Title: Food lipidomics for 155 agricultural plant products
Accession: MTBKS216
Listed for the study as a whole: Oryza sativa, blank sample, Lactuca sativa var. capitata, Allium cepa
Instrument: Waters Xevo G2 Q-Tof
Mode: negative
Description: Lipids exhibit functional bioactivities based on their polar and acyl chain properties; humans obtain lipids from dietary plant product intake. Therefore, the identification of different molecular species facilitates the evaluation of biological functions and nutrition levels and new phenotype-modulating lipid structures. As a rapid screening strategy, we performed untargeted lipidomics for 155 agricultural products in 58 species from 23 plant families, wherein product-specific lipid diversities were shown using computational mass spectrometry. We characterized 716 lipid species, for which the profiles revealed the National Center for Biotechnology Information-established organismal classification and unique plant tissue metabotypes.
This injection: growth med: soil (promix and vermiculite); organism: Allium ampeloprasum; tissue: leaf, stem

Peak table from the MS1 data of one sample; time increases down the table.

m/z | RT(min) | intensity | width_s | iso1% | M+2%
1447.987 | 7.75 | 5.9e2 | 3 | - | -
947.744 | 7.75 | 3.6e2 | 3 | - | -
1424.974 | 7.75 | 2.3e2 | 2 | - | -
800.553 | 7.75 | 2.1e2 | 1 | - | -
160.841 | 7.75 | 2.7e2 | 3 | - | -
670.450 | 7.75 | 2.3e2 | 2 | - | -
863.699 | 7.76 | 4.1e2 | 4 | - | -
221.842 | 7.76 | 3.0e2 | 3 | - | -
322.715 | 7.76 | 2.8e2 | 4 | - | -
187.947 | 7.76 | 2.8e2 | 2 | - | -
1445.944 | 7.76 | 3.3e2 | 4 | - | -
1450.997 | 7.76 | 2.8e2 | 3 | - | -
199.806 | 7.77 | 5.4e2 | 3 | - | -
562.569 | 7.77 | 3.7e2 | 3 | - | -
195.807 | 7.77 | 6.4e2 | 6 | - | -
672.468 | 7.77 | 4.9e2 | 6 | - | -
696.469 | 7.78 | 3.1e2 | 3 | - | -
106.041 | 7.78 | 2.6e2 | 2 | - | -
661.658 | 7.78 | 2.5e2 | 2 | - | -
670.458 | 7.78 | 5.1e2 | 2 | - | -
159.973 | 7.78 | 3.1e2 | 2 | - | -
157.930 | 7.78 | 2.1e2 | 3 | - | -
226.899 | 7.78 | 3.0e2 | 2 | - | -
123.056 | 7.78 | 2.6e2 | 4 | - | -
142.881 | 7.79 | 3.1e2 | 3 | - | -
1448.972 | 7.79 | 3.6e2 | 5 | 139 | -
752.707 | 7.79 | 2.0e2 | 4 | - | -
195.811 | 7.80 | 6.4e2 | 11 | - | -
747.602 | 7.82 | 6.0e2 | 4 | - | -
947.759 | 7.82 | 2.6e2 | 5 | - | -
255.822 | 7.82 | 2.2e2 | 5 | - | -
124.047 | 7.82 | 2.0e2 | 5 | - | -
257.823 | 7.83 | 5.2e2 | 3 | - | -
870.620 | 7.83 | 3.6e2 | 4 | - | -
937.545 | 7.84 | 3.7e2 | 9 | - | -
196.881 | 7.84 | 2.2e2 | 5 | - | -
148.054 | 7.85 | 3.0e2 | 3 | - | -
587.572 | 7.85 | 3.0e2 | 2 | - | -
953.534 | 7.85 | 2.2e2 | 7 | - | -
150.065 | 7.85 | 2.0e2 | 7 | - | -
102.936 | 7.86 | 2.0e2 | 4 | - | -
216.909 | 7.87 | 2.6e2 | 2 | - | -
101.933 | 7.88 | 2.7e2 | 6 | - | -
324.715 | 7.88 | 2.6e2 | 2 | - | -
286.754 | 7.88 | 2.0e2 | 2 | - | -
112.985 | 7.89 | 3.9e2 | 3 | - | -
697.481 | 7.89 | 3.5e2 | 10 | - | -
951.520 | 7.90 | 3.4e2 | 1 | - | -
320.723 | 7.90 | 2.6e2 | 3 | - | -
1445.914 | 7.90 | 2.2e2 | 2 | - | -
938.542 | 7.91 | 5.9e2 | 3 | - | -
124.051 | 7.91 | 3.0e2 | 5 | - | -
871.643 | 7.92 | 5.0e2 | 3 | - | -
672.473 | 7.92 | 4.4e2 | 2 | - | -
691.441 | 7.92 | 2.3e2 | 3 | - | -
692.672 | 7.92 | 2.2e2 | 5 | - | -
187.946 | 7.92 | 2.2e2 | 2 | - | -
952.530 | 7.92 | 3.0e2 | 3 | - | -
160.843 | 7.92 | 2.2e2 | 3 | - | -
219.846 | 7.93 | 6.0e2 | 11 | - | -
670.450 | 7.93 | 3.4e2 | 2 | - | -
964.769 | 7.93 | 3.2e2 | 2 | - | -
148.051 | 7.93 | 2.0e2 | 6 | - | -
127.051 | 7.93 | 3.6e2 | 2 | - | -
144.884 | 7.93 | 3.0e2 | 5 | - | -
983.778 | 7.93 | 2.0e2 | 1 | - | -
135.055 | 7.93 | 1.9e2 | 2 | - | -
696.481 | 7.93 | 3.3e2 | 2 | - | -
693.439 | 7.93 | 2.7e2 | 2 | - | -
130.038 | 7.94 | 2.3e2 | 3 | - | -
169.875 | 7.94 | 2.1e2 | 1 | - | -
322.711 | 7.94 | 2.8e2 | 2 | - | -
324.717 | 7.94 | 2.0e2 | 3 | - | -
1024.757 | 7.95 | 2.4e2 | 2 | - | -
139.007 | 7.96 | 4.7e2 | 1 | - | -
144.877 | 7.96 | 3.3e2 | 2 | - | -
136.052 | 7.96 | 2.0e2 | 6 | - | -
989.788 | 7.96 | 4.7e2 | 5 | - | -
691.431 | 7.96 | 2.5e2 | 2 | - | -
157.931 | 7.96 | 2.2e2 | 3 | - | -
870.626 | 7.96 | 4.7e2 | 3 | - | -
1010.806 | 7.96 | 2.3e2 | 3 | - | -
320.717 | 7.97 | 4.4e2 | 3 | - | -
134.034 | 7.97 | 2.2e2 | 5 | - | -
697.487 | 7.98 | 3.2e2 | 3 | - | -
320.712 | 7.98 | 2.8e2 | 2 | - | -
1449.958 | 7.98 | 2.1e2 | 2 | 123 | -
693.453 | 7.98 | 5.7e2 | 3 | - | -
988.785 | 7.99 | 6.2e2 | 2 | - | -
261.896 | 7.99 | 2.9e2 | 3 | - | -
974.807 | 7.99 | 4.8e2 | 3 | - | -
964.757 | 7.99 | 4.3e2 | 1 | - | -
101.936 | 8.00 | 3.2e2 | 3 | - | -
1448.965 | 8.00 | 2.6e2 | 2 | - | -
802.567 | 8.00 | 1.9e2 | 5 | - | -
994.778 | 8.00 | 1.9e2 | 3 | - | -
318.716 | 8.00 | 4.0e2 | 2 | - | -
123.057 | 8.00 | 3.5e2 | 2 | - | -
939.536 | 8.00 | 2.1e2 | 3 | - | -
159.978 | 8.01 | 3.0e2 | 2 | - | -
